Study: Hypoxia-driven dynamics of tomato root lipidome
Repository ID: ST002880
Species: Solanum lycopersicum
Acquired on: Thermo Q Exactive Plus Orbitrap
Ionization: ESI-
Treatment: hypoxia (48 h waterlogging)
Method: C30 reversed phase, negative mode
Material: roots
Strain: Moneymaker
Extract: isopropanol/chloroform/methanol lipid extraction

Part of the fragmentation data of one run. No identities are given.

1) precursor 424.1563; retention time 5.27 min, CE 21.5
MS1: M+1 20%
pk 99.9244 64
pk 100.9323 19
pk 107.8801 5
pk 115.9193 46
pk 116.9271 6
pk 132.0766 4
pk 144.9225 41
pk 379.1584 100
pk 379.2041 7

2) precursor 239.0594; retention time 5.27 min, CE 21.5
pk 70.0515 15
pk 70.0556 49
pk 98.9160 6
pk 112.9842 8
pk 154.0616 9
pk 195.1381 63
pk 223.0279 100

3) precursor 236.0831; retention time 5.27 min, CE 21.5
pk 91.9299 19
pk 103.9187 77
pk 109.0040 19
pk 139.8720 18
pk 145.9304 24
pk 174.0083 31
pk 176.0244 84
pk 178.0403 100
pk 190.9272 34
pk 236.0844 27

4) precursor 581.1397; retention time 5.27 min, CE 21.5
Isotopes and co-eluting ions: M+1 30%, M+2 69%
pk 71.0744 33
pk 71.0791 48
pk 71.0824 32
pk 91.0205 80
pk 115.9189 20
pk 165.0396 49
pk 223.0278 100
pk 239.0594 84
pk 343.9056 18
pk 499.7791 20

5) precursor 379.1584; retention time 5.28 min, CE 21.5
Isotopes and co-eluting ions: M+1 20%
pk 97.9294 1
pk 99.9244 5
pk 100.9324 1
pk 115.9196 3
pk 116.9273 9
pk 317.1584 1
pk 335.1687 1
pk 361.1442 2
pk 375.1264 2
pk 379.1584 100

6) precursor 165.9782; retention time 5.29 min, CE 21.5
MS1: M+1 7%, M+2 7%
pk 57.9743 1
pk 165.9781 100

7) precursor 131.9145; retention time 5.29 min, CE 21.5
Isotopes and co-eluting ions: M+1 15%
pk 99.9244 7
pk 100.9321 6
pk 115.9194 100

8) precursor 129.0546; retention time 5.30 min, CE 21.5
pk 84.9838 39
pk 85.0280 52
pk 86.0358 16
pk 97.9296 19
pk 99.9243 100
pk 127.0832 18
pk 129.0547 44

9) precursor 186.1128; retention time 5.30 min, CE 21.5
pk 59.0770 4
pk 94.9875 5
pk 125.0958 59
pk 142.8968 9
pk 158.8918 12
pk 186.1125 100

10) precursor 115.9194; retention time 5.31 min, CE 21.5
pk 99.9243 12
pk 115.9194 100

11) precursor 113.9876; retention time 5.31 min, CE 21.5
pk 68.9942 100
pk 69.9054 22
pk 69.9976 85
pk 87.9932 3
pk 97.9298 59
pk 113.9876 17

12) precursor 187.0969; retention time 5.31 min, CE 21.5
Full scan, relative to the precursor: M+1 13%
pk 68.9541 61
pk 99.9243 5
pk 113.9249 4
pk 125.0593 3
pk 125.0958 39
pk 142.8969 6
pk 143.8978 8
pk 158.8919 9
pk 159.8933 8
pk 187.0969 100

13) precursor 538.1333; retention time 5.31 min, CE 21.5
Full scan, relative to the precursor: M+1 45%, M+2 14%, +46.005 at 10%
pk 99.9243 100
pk 115.9192 6
pk 116.9274 6
pk 156.9591 6
pk 158.9747 10
pk 199.8502 75
pk 200.8582 85
pk 258.9005 11
pk 379.1581 52
pk 479.0834 8

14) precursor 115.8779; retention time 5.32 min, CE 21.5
pk 99.9243 100
pk 115.8763 4

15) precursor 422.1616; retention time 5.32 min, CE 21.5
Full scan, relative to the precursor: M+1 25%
pk 97.9299 80
pk 98.9377 16
pk 113.9250 32
pk 142.9279 51
pk 192.8264 11
pk 225.1712 10
pk 247.7425 11
pk 270.0342 11
pk 307.2432 11
pk 377.1640 100

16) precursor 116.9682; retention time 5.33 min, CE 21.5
pk 99.9243 100
pk 100.9245 16
pk 116.9707 6

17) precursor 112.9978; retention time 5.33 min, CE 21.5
pk 68.9943 100

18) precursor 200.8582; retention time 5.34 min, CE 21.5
pk 99.9243 9
pk 200.8584 100

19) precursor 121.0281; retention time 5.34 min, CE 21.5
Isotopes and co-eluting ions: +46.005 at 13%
pk 70.0852 19
pk 70.0893 3
pk 94.0285 3
pk 121.0282 100

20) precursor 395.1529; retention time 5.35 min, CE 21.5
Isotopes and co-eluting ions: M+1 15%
pk 109.1286 5
pk 115.9194 31
pk 115.9262 5
pk 116.9270 8
pk 196.8990 5
pk 276.8998 5
pk 277.0176 5
pk 363.1637 40
pk 395.1533 100

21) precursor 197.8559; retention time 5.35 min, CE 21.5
pk 108.0843 3
pk 193.7945 3
pk 197.8559 100

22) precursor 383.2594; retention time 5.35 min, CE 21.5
pk 59.0774 2
pk 126.8553 2
pk 383.2597 100

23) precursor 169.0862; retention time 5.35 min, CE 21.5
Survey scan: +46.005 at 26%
pk 69.9481 14
pk 69.9522 49
pk 71.0486 8
pk 97.0643 6
pk 112.9783 6
pk 125.0959 100
pk 126.0993 7
pk 169.0855 43

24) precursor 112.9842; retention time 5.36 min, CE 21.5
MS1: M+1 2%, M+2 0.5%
pk 68.9943 100
pk 112.9843 9

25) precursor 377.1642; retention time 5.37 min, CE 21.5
pk 69.9588 20
pk 97.9298 6
pk 113.9243 3
pk 114.9328 9
pk 173.9981 2
pk 186.8219 2
pk 189.8148 2
pk 203.8933 2
pk 279.0948 2
pk 377.1641 100

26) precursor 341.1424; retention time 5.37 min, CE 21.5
pk 90.9320 5
pk 116.9273 8
pk 146.9224 17
pk 149.9357 14
pk 192.9276 6
pk 193.9266 10
pk 206.8736 10
pk 207.8721 6
pk 222.8394 4
pk 341.1427 100

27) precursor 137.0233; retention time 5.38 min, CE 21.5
pk 93.0331 100
pk 107.0064 10
pk 137.0233 79

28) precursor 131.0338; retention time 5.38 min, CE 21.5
pk 85.0643 6
pk 87.0436 16
pk 98.9377 6
pk 99.9245 27
pk 113.9249 100
pk 131.0336 7

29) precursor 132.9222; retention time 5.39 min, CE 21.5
pk 100.9322 11
pk 115.9194 100
pk 116.9196 5
pk 132.9223 18

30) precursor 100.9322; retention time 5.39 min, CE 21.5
pk 70.9671 1
pk 83.9291 1
pk 100.9321 100

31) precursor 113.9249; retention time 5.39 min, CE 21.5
pk 68.9943 18
pk 69.9976 18
pk 97.9299 12
pk 113.9249 100

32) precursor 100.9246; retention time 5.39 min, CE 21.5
pk 99.9244 29
pk 100.8979 1
pk 100.9247 24
pk 100.9322 100
pk 100.9636 1

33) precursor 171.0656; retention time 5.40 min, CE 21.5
pk 127.0750 100
pk 127.1124 10
pk 171.0652 42

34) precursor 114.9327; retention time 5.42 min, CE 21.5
pk 68.9942 9
pk 97.9298 9
pk 99.9243 85
pk 114.9327 100

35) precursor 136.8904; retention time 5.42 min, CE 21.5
pk 93.0332 9
pk 136.8905 100

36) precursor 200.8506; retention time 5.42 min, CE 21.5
pk 99.9243 100

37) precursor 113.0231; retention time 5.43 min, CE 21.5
pk 68.9943 100

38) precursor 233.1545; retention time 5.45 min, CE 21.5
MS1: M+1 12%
pk 58.9737 1
pk 67.9506 1
pk 83.0486 1
pk 207.9670 1
pk 215.1326 1
pk 233.1543 100

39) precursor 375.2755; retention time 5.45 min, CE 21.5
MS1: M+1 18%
pk 59.1441 21
pk 70.5354 42
pk 70.5395 100
pk 77.1657 20
pk 158.9739 28
pk 226.5763 23
pk 287.4434 20

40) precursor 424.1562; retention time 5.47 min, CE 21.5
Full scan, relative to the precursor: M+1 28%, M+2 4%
pk 99.9244 68
pk 100.9322 17
pk 115.9194 40
pk 116.9273 4
pk 144.9223 45
pk 379.1584 100

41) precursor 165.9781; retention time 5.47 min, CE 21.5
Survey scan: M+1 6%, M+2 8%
pk 154.9185 1
pk 165.9781 100

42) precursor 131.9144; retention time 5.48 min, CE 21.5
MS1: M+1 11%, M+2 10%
pk 99.9244 6
pk 100.9322 7
pk 115.9194 100

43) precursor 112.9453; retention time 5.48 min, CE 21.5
pk 68.9942 100

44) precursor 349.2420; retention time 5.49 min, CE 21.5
pk 71.0754 7
pk 71.0798 4
pk 76.9138 2
pk 113.9165 2
pk 230.1228 2
pk 349.2417 100

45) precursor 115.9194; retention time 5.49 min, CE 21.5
pk 99.9244 11
pk 115.9193 100

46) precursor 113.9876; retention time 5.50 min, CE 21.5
pk 68.9514 10
pk 68.9555 55
pk 68.9942 100
pk 69.9976 85
pk 97.9299 68
pk 113.9875 14

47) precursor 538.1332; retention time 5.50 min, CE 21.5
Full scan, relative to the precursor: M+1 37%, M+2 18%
pk 99.9243 100
pk 116.9274 8
pk 156.9589 6
pk 158.9740 7
pk 199.8503 78
pk 200.8582 96
pk 258.9003 8
pk 379.1581 51
pk 390.7826 4
pk 479.0804 9

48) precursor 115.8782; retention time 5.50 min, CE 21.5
pk 99.9243 100
pk 115.8793 6

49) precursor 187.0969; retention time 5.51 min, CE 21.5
pk 65.9896 3
pk 99.9244 3
pk 113.9250 5
pk 115.9195 4
pk 125.0959 53
pk 142.8971 7
pk 143.8980 8
pk 158.8920 12
pk 159.8932 15
pk 187.0969 100

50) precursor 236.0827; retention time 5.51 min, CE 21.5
pk 87.9242 25
pk 103.9188 52
pk 112.9837 15
pk 135.9931 15
pk 174.0093 27
pk 176.0248 73
pk 178.0398 100
pk 190.9287 24
pk 200.8509 15
pk 236.0837 31

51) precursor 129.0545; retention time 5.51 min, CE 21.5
pk 68.9272 12
pk 84.9373 20
pk 84.9836 18
pk 85.0281 20
pk 99.9243 100
pk 129.0546 26

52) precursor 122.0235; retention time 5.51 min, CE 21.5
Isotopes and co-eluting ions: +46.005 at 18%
pk 54.4792 7
pk 62.8034 7
pk 69.1748 54
pk 69.1791 100
pk 73.8640 8
pk 77.2319 9
pk 94.0284 18
pk 97.2679 9
pk 110.6160 7
pk 122.0233 69

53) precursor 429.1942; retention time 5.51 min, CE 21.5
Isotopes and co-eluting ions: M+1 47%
pk 71.0742 14
pk 71.0790 9
pk 71.0821 7
pk 99.0074 18
pk 99.9243 11
pk 100.9321 39
pk 115.9193 100
pk 172.9538 29
pk 371.1534 14
pk 429.1952 44

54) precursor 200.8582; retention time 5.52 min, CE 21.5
pk 99.9243 8
pk 200.8583 100

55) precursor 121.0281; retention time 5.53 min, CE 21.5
pk 53.0012 2
pk 70.0864 25
pk 100.9246 4
pk 121.0282 100

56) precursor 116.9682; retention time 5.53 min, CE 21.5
pk 99.9243 100
pk 100.9244 19

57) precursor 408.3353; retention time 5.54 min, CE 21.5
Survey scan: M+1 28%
pk 112.8434 36
pk 132.9362 42
pk 158.0175 43
pk 346.1595 87
pk 364.1724 100
pk 382.1794 63

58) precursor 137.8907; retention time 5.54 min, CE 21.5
pk 51.8967 5
pk 76.0562 6
pk 83.1056 7
pk 108.0201 19
pk 112.9237 6
pk 128.9765 5
pk 137.8907 100

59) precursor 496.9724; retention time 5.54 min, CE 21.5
pk 55.0247 25
pk 71.0760 100
pk 71.0800 58
pk 71.0833 42
pk 103.1121 24
pk 157.0282 24

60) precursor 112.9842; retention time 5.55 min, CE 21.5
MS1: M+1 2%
pk 68.9942 100
pk 112.9842 9

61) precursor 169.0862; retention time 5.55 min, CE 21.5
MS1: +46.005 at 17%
pk 67.0587 8
pk 71.0490 10
pk 82.0827 8
pk 97.0642 11
pk 123.0797 9
pk 125.0597 15
pk 125.0960 100
pk 139.8837 7
pk 169.0861 66

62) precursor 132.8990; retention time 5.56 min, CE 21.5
pk 100.9322 10
pk 115.9193 100
pk 132.8994 3

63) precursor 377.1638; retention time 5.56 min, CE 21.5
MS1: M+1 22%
pk 97.9299 5
pk 113.9251 2
pk 114.9327 8
pk 292.8799 2
pk 329.2364 1
pk 359.1539 2
pk 373.1336 3
pk 377.1639 100

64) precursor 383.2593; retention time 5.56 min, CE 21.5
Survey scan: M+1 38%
pk 70.9308 9
pk 70.9338 3
pk 104.0256 2
pk 152.9790 2
pk 162.1700 2
pk 163.1127 2
pk 173.9966 2
pk 383.2594 100

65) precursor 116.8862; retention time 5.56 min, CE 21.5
pk 99.9244 100
pk 100.9245 19
pk 116.8854 7

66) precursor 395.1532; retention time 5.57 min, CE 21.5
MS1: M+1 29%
pk 56.9280 3
pk 71.0761 11
pk 71.0801 6
pk 115.9194 19
pk 116.9269 4
pk 168.9184 3
pk 258.9100 3
pk 363.1640 29
pk 378.1417 3
pk 395.1529 100

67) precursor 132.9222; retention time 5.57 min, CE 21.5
pk 100.9322 11
pk 115.9194 100
pk 116.9194 4
pk 132.9222 21

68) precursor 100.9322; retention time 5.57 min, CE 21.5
pk 70.9680 2
pk 100.9321 100

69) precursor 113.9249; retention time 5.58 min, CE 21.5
pk 68.9942 18
pk 69.9976 16
pk 71.0738 2
pk 97.9299 13
pk 113.9249 100

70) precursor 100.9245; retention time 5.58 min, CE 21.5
pk 99.9244 28
pk 100.9025 1
pk 100.9247 20
pk 100.9322 100
pk 100.9662 1

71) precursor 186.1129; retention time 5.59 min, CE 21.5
pk 99.9244 5
pk 115.9204 6
pk 125.0958 48
pk 141.0900 3
pk 141.1269 4
pk 142.0599 3
pk 142.0950 4
pk 142.8967 5
pk 158.8920 12
pk 186.1125 100

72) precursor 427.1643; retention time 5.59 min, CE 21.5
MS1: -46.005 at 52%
pk 52.9990 11
pk 71.0741 33
pk 71.0791 24
pk 71.0822 14
pk 101.9223 14
pk 131.0257 11
pk 325.1689 17
pk 351.1464 14
pk 369.1588 100
pk 382.1618 24

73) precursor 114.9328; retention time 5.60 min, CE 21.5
pk 68.9943 9
pk 97.9300 11
pk 99.9243 83
pk 114.9328 100

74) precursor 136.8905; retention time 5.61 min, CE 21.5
pk 81.0595 1
pk 81.1110 1
pk 93.0331 7
pk 112.0756 1
pk 124.9253 1
pk 136.8905 100

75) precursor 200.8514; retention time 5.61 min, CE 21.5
pk 99.9243 100

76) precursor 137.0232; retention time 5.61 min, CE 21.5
pk 68.0593 10
pk 93.0332 100
pk 118.9481 10
pk 137.0235 83

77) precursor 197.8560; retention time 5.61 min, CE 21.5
pk 87.9104 3
pk 112.9840 2
pk 134.0061 3
pk 197.8559 100

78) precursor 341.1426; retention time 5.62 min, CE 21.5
pk 90.9320 10
pk 116.9273 10
pk 146.9224 27
pk 149.9355 19
pk 192.9282 17
pk 193.9263 14
pk 206.8733 17
pk 207.8716 9
pk 222.8394 10
pk 341.1426 100

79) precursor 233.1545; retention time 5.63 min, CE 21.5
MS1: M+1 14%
pk 83.0486 1
pk 180.9207 1
pk 188.9414 1
pk 190.9176 1
pk 233.1542 100

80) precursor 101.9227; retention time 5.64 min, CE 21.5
pk 99.9244 100
pk 101.9227 57

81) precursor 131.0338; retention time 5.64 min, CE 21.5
pk 85.0643 7
pk 87.0438 16
pk 98.9375 8
pk 99.9244 30
pk 113.9249 100
pk 131.0336 4

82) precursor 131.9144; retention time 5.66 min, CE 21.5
pk 99.9243 8
pk 100.9322 6
pk 115.9194 100

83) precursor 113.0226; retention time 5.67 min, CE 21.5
pk 68.9943 100

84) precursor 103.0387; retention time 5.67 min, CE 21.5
pk 57.0331 64
pk 71.0730 17
pk 71.0780 30
pk 71.0812 22
pk 88.0458 9
pk 99.9241 29
pk 100.9246 100
pk 100.9310 16
pk 103.0385 31

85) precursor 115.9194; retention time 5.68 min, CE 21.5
pk 99.9243 12
pk 115.9194 100

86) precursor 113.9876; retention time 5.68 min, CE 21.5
pk 68.9943 100
pk 69.9016 10
pk 69.9058 23
pk 69.9976 93
pk 97.9299 80
pk 113.9873 16

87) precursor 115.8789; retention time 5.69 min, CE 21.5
pk 99.9243 100
pk 115.8784 6

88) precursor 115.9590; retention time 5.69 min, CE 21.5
pk 99.9243 100
pk 115.9579 5

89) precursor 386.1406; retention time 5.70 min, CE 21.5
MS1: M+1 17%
pk 71.0585 24
pk 71.0625 21
pk 99.9244 69
pk 100.9322 16
pk 115.9192 36
pk 144.9223 60
pk 199.8505 30
pk 213.8796 10
pk 267.7869 21
pk 341.1427 100

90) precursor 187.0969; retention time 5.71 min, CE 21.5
pk 99.9234 3
pk 113.9248 8
pk 125.0959 43
pk 126.1002 3
pk 142.8973 5
pk 143.8978 9
pk 158.8923 9
pk 159.8929 10
pk 187.0968 100

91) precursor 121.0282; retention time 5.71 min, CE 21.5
pk 94.0285 3
pk 94.8974 3
pk 121.0281 100

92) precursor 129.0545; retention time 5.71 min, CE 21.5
pk 84.9373 18
pk 84.9836 23
pk 85.0278 29
pk 99.9244 100
pk 104.9860 12
pk 129.0543 25

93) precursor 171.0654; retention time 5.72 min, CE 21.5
pk 89.0964 10
pk 109.0648 15
pk 127.0752 100
pk 171.0652 40

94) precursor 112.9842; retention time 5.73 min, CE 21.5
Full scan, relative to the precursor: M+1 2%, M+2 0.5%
pk 68.9943 100
pk 112.9842 10

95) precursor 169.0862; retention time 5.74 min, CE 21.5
pk 71.0488 10
pk 71.9596 5
pk 85.0520 6
pk 97.0646 10
pk 125.0591 8
pk 125.0959 100
pk 169.0865 36

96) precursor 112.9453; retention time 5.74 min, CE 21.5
pk 68.9942 100

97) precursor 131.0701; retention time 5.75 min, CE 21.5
pk 71.0757 9
pk 71.0798 6
pk 71.0830 4
pk 85.0643 4
pk 87.0436 17
pk 98.9377 5
pk 99.9244 42
pk 113.9249 100
pk 131.0701 10

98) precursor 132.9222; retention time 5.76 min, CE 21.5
pk 100.9322 9
pk 115.9194 100
pk 116.9196 4
pk 132.9222 20

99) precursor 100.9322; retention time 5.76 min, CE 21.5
pk 99.9244 25
pk 100.9024 1
pk 100.9247 22
pk 100.9322 100
pk 100.9650 1

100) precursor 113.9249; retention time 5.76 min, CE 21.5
pk 68.9943 16
pk 69.9976 13
pk 97.9298 11
pk 113.9249 100
